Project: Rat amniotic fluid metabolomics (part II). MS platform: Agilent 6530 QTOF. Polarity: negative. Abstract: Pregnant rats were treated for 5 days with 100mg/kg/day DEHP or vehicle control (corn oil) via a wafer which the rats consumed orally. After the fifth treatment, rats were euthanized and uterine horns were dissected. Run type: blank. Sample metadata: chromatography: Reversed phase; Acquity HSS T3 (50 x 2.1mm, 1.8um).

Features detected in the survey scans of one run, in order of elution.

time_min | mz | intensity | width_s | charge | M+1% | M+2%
22.69 | 401.290 | 7.2e3 | 3 | - | - | -
22.69 | 943.637 | 6.8e3 | 2 | 1 | 75 | -
22.69 | 901.658 | 4.7e3 | 2 | 1 | 64 | -
22.69 | 870.583 | 4.1e3 | 3 | 1 | 60 | 31
22.69 | 682.391 | 3.5e3 | 3 | - | - | -
22.69 | 685.403 | 2.8e3 | 3 | - | - | -
22.69 | 462.329 | 2.7e3 | 5 | - | - | -
22.69 | 925.655 | 2.5e3 | 2 | - | - | -
22.69 | 496.398 | 2.4e3 | 4 | - | - | -
22.69 | 697.440 | 2.4e3 | 3 | - | - | -
22.69 | 942.676 | 1.7e3 | 4 | - | - | -
22.69 | 724.406 | 1.5e3 | 3 | - | - | -
22.70 | 686.421 | 9.3e3 | 4 | 1 | 66 | -
22.70 | 407.316 | 9.1e3 | 3 | 1 | 27 | -
22.70 | 424.152 | 9.1e3 | 4 | 1 | 36 | -
22.70 | 452.187 | 8.7e3 | 4 | 1 | 39 | 13
22.70 | 405.301 | 6.8e3 | 3 | 1 | 31 | -
22.70 | 477.355 | 6.3e3 | 3 | 1 | 31 | -
22.70 | 487.344 | 6.0e3 | 7 | 1 | 33 | -
22.70 | 711.418 | 5.6e3 | 5 | 1 | 48 | -
22.70 | 475.341 | 5.5e3 | 3 | 1 | 30 | -
22.70 | 466.166 | 4.8e3 | 3 | 1 | 40 | -
22.70 | 118.927 | 4.3e3 | 4 | - | - | -
22.70 | 114.934 | 4.2e3 | 3 | - | - | -
22.70 | 565.434 | 3.5e3 | 5 | - | - | -
22.70 | 281.387 | 3.0e3 | 2 | - | - | -
22.70 | 110.976 | 3.0e3 | 3 | - | - | -
22.70 | 215.033 | 2.5e3 | 3 | - | - | -
22.70 | 447.146 | 2.4e3 | 3 | - | - | -
22.70 | 353.201 | 2.0e3 | 4 | - | - | -
22.70 | 549.400 | 2.0e3 | 4 | - | - | -
22.70 | 587.424 | 1.9e3 | 6 | - | - | -
22.70 | 297.152 | 1.9e3 | 2 | - | - | -
22.70 | 457.317 | 1.8e3 | 7 | - | - | -
22.70 | 271.228 | 1.8e3 | 7 | - | - | -
22.70 | 436.318 | 1.7e3 | 3 | - | - | -
22.70 | 529.353 | 1.7e3 | 4 | - | - | -
22.70 | 567.424 | 1.6e3 | 4 | - | - | -
22.70 | 907.668 | 1.6e3 | 3 | - | - | -
22.70 | 429.301 | 1.6e3 | 5 | - | - | -
22.70 | 651.514 | 1.6e3 | 5 | - | - | -
22.70 | 499.325 | 1.5e3 | 5 | - | - | -
22.70 | 275.170 | 1.5e3 | 4 | - | - | -
22.70 | 603.426 | 1.5e3 | 19 | - | - | -
22.71 | 658.391 | 9.8e3 | 3 | 1 | 62 | 24
22.71 | 117.929 | 9.1e3 | 3 | - | - | -
22.71 | 436.124 | 9.0e3 | 3 | 1 | 32 | 79
22.71 | 945.646 | 7.7e3 | 4 | 1 | 54 | 24
22.71 | 193.857 | 7.5e3 | 3 | - | - | -
22.71 | 521.404 | 7.4e3 | 2 | - | - | -
22.71 | 191.860 | 7.3e3 | 3 | - | - | -
22.71 | 377.164 | 5.2e3 | 3 | - | - | -
22.71 | 396.143 | 4.6e3 | 3 | - | - | -
22.71 | 551.398 | 4.3e3 | 4 | 1 | 42 | -
22.71 | 414.129 | 4.0e3 | 4 | - | - | -
22.71 | 883.675 | 3.8e3 | 3 | 1 | 63 | -
22.71 | 444.069 | 3.7e3 | 2 | - | - | -
22.71 | 555.415 | 3.5e3 | 8 | - | - | -
22.71 | 455.331 | 3.3e3 | 5 | - | - | -
22.71 | 700.396 | 3.2e3 | 4 | 1 | 69 | 36
22.71 | 411.316 | 3.1e3 | 3 | - | - | -
22.71 | 506.335 | 2.8e3 | 3 | - | - | -
22.71 | 488.157 | 2.7e3 | 4 | - | - | -
22.71 | 456.141 | 2.5e3 | 3 | - | - | -
22.71 | 195.852 | 2.3e3 | 2 | - | - | -
22.71 | 579.418 | 2.1e3 | 4 | - | - | -
22.71 | 501.333 | 2.0e3 | 6 | - | - | -
22.71 | 413.326 | 1.9e3 | 5 | - | - | -
22.71 | 681.392 | 1.8e3 | 4 | - | - | -
22.71 | 717.429 | 1.7e3 | 4 | - | - | -
22.71 | 703.491 | 1.7e3 | 2 | - | - | -
22.71 | 503.351 | 1.7e3 | 4 | - | - | -
22.71 | 197.810 | 1.7e3 | 2 | - | - | -
22.72 | 649.443 | 8.6e3 | 3 | - | - | -
22.72 | 594.378 | 7.5e3 | 4 | - | - | -
22.72 | 415.207 | 6.8e3 | 4 | 1 | 30 | -
22.72 | 661.400 | 5.6e3 | 4 | 1 | 56 | 59
22.72 | 494.107 | 4.5e3 | 3 | - | - | -
22.72 | 694.429 | 4.2e3 | 4 | 1 | 59 | 31
22.72 | 153.869 | 4.1e3 | 4 | - | - | -
22.72 | 408.161 | 3.9e3 | 5 | - | - | -
22.72 | 736.380 | 3.1e3 | 2 | 1 | 50 | 92
22.72 | 155.866 | 2.9e3 | 4 | - | - | -
22.72 | 405.167 | 2.8e3 | 4 | - | - | -
22.72 | 750.389 | 2.5e3 | 3 | - | - | -
22.72 | 708.443 | 2.3e3 | 3 | - | - | -
22.72 | 732.425 | 2.2e3 | 4 | - | - | -
22.72 | 752.393 | 2.1e3 | 2 | 1 | 56 | -
22.72 | 416.127 | 1.9e3 | 3 | - | - | -
22.72 | 378.158 | 1.9e3 | 4 | - | - | -
22.72 | 394.182 | 1.9e3 | 4 | - | - | -
22.72 | 746.436 | 1.8e3 | 4 | - | - | -
22.72 | 434.169 | 1.7e3 | 4 | - | - | -
22.73 | 433.171 | 4.1e3 | 4 | - | - | -
22.73 | 651.374 | 3.2e3 | 4 | 1 | 48 | 62
22.73 | 502.172 | 2.8e3 | 3 | - | - | -
22.73 | 584.351 | 1.6e3 | 3 | - | - | -
22.73 | 506.136 | 1.6e3 | 2 | - | - | -
22.73 | 409.189 | 1.0e4 | 5 | 1 | 25 | -
22.73 | 409.102 | 2.2e3 | 5 | - | - | -
22.74 | 477.180 | 3.3e3 | 5 | 1 | 29 | -
22.74 | 407.112 | 2.5e3 | 3 | - | - | -
22.75 | 399.329 | 6.3e3 | 2 | 1 | 28 | -
22.75 | 174.955 | 4.7e3 | 6 | - | - | -
22.75 | 367.157 | 2.8e3 | 2 | - | - | -
22.75 | 417.137 | 2.8e3 | 5 | - | - | -
22.75 | 335.221 | 2.3e3 | 2 | - | - | -
22.75 | 419.136 | 2.0e3 | 3 | - | - | -
22.76 | 531.370 | 2.3e3 | 6 | - | - | -
22.76 | 371.233 | 2.1e3 | 3 | - | - | -
22.76 | 599.505 | 2.0e3 | 2 | - | - | -
22.76 | 573.387 | 1.6e3 | 8 | - | - | -
22.77 | 497.405 | 2.1e3 | 2 | - | - | -
22.77 | 627.391 | 1.6e3 | 3 | - | - | -
22.78 | 397.235 | 5.2e3 | 2 | - | - | -
22.78 | 480.369 | 2.5e3 | 2 | - | - | -
22.78 | 619.340 | 1.8e3 | 2 | - | - | -
22.78 | 430.177 | 1.8e3 | 3 | - | - | -
22.78 | 387.206 | 1.5e3 | 2 | - | - | -
22.78 | 551.407 | 1.5e3 | 2 | - | - | -
22.78 | 552.369 | 5.3e3 | 3 | - | - | -
22.78 | 398.235 | 2.4e3 | 5 | - | - | -
22.78 | 532.301 | 2.1e3 | 2 | - | - | -
22.79 | 589.447 | 8.2e3 | 3 | - | - | -
22.79 | 640.358 | 5.0e3 | 3 | 1 | 54 | -
22.79 | 691.381 | 2.3e3 | 3 | - | - | -
22.79 | 689.369 | 2.2e3 | 2 | - | - | -
22.79 | 633.329 | 1.5e3 | 2 | - | - | -
22.80 | 514.416 | 2.7e3 | 2 | - | - | -
22.81 | 450.165 | 5.8e3 | 5 | 1 | 40 | 47
22.81 | 545.259 | 5.2e3 | 5 | 1 | 48 | -
22.81 | 431.192 | 4.3e3 | 4 | - | - | -
22.81 | 621.357 | 3.6e3 | 6 | - | - | -
22.81 | 494.107 | 3.3e3 | 4 | - | - | -
22.81 | 529.287 | 3.2e3 | 6 | - | - | -
22.81 | 453.177 | 2.9e3 | 6 | - | - | -
22.81 | 547.274 | 2.2e3 | 3 | - | - | -
22.81 | 656.325 | 1.7e3 | 4 | - | - | -
22.81 | 200.858 | 1.5e3 | 29 | - | - | -
22.81 | 788.411 | 1.5e3 | 6 | - | - | -
22.82 | 385.191 | 8.7e3 | 5 | 1 | 27 | 22
22.82 | 638.412 | 8.1e3 | 3 | - | - | -
22.82 | 620.343 | 4.3e3 | 5 | - | - | -
22.82 | 528.259 | 3.9e3 | 4 | - | - | -
22.82 | 501.340 | 3.0e3 | 4 | - | - | -
22.82 | 530.280 | 2.6e3 | 5 | - | - | -
22.82 | 457.315 | 2.5e3 | 8 | - | - | -
22.82 | 739.519 | 2.5e3 | 4 | 1 | 53 | -
22.82 | 405.309 | 2.4e3 | 4 | - | - | -
22.82 | 490.158 | 2.4e3 | 3 | - | - | -
22.82 | 564.242 | 2.4e3 | 5 | - | - | -
22.82 | 586.267 | 2.2e3 | 2 | - | - | -
22.82 | 628.339 | 2.1e3 | 4 | - | - | -
22.82 | 327.245 | 2.0e3 | 4 | - | - | -
22.82 | 626.316 | 1.9e3 | 3 | - | - | -
22.82 | 142.929 | 1.9e3 | 17 | - | - | -
22.82 | 362.283 | 1.8e3 | 2 | - | - | -
22.82 | 635.350 | 1.7e3 | 5 | - | - | -
22.82 | 173.927 | 1.5e3 | 17 | - | - | -
22.82 | 757.498 | 1.5e3 | 4 | - | - | -
22.82 | 807.512 | 1.4e3 | 4 | - | - | -
22.83 | 293.207 | 1.0e4 | 2 | - | - | -
22.83 | 497.389 | 9.9e3 | 3 | 1 | 34 | -
22.83 | 400.156 | 9.4e3 | 4 | - | - | -
22.83 | 610.394 | 9.1e3 | 3 | - | - | -
22.83 | 428.188 | 9.0e3 | 3 | - | - | -
22.83 | 534.455 | 8.9e3 | 3 | - | - | -
22.83 | 479.372 | 8.7e3 | 3 | 1 | 29 | -
22.83 | 409.332 | 8.7e3 | 6 | 1 | 32 | -
22.83 | 412.125 | 8.6e3 | 3 | 1 | 34 | 73
22.83 | 805.661 | 8.5e3 | 4 | 1 | 56 | 20
22.83 | 563.430 | 8.3e3 | 4 | 1 | 38 | -
22.83 | 437.331 | 8.1e3 | 4 | 1 | 32 | -
22.83 | 416.077 | 8.1e3 | 3 | - | - | -
22.83 | 397.332 | 7.5e3 | 3 | 1 | 31 | -
22.83 | 343.224 | 6.7e3 | 3 | - | - | -
22.83 | 495.401 | 6.5e3 | 4 | - | - | -
22.83 | 475.355 | 6.2e3 | 3 | 1 | 32 | -
22.83 | 583.465 | 5.5e3 | 3 | 1 | 47 | -
22.83 | 384.161 | 5.5e3 | 4 | - | - | -
22.83 | 373.238 | 5.4e3 | 3 | - | - | -
22.83 | 823.631 | 5.3e3 | 3 | 1 | 46 | 50
22.83 | 873.647 | 4.9e3 | 3 | 1 | 62 | -
22.83 | 114.934 | 4.5e3 | 3 | - | - | -
22.83 | 342.231 | 4.1e3 | 3 | - | - | -
22.83 | 440.371 | 4.1e3 | 2 | - | - | -
22.83 | 353.177 | 4.0e3 | 3 | - | - | -
22.83 | 663.413 | 4.0e3 | 4 | - | - | -
22.83 | 622.361 | 3.9e3 | 5 | - | - | -
22.83 | 442.166 | 3.8e3 | 3 | 1 | 41 | -
22.83 | 371.237 | 3.8e3 | 4 | - | - | -
22.83 | 608.461 | 3.8e3 | 5 | - | - | -
22.83 | 405.172 | 3.7e3 | 4 | 1 | 31 | -
22.83 | 215.033 | 3.6e3 | 4 | - | - | -
22.83 | 502.175 | 3.4e3 | 4 | - | - | -
22.83 | 390.128 | 3.4e3 | 4 | - | - | -
22.83 | 645.430 | 3.0e3 | 3 | - | - | -
22.83 | 569.438 | 3.0e3 | 4 | - | - | -
22.83 | 652.400 | 2.9e3 | 3 | - | - | -
22.83 | 409.169 | 2.8e3 | 4 | - | - | -
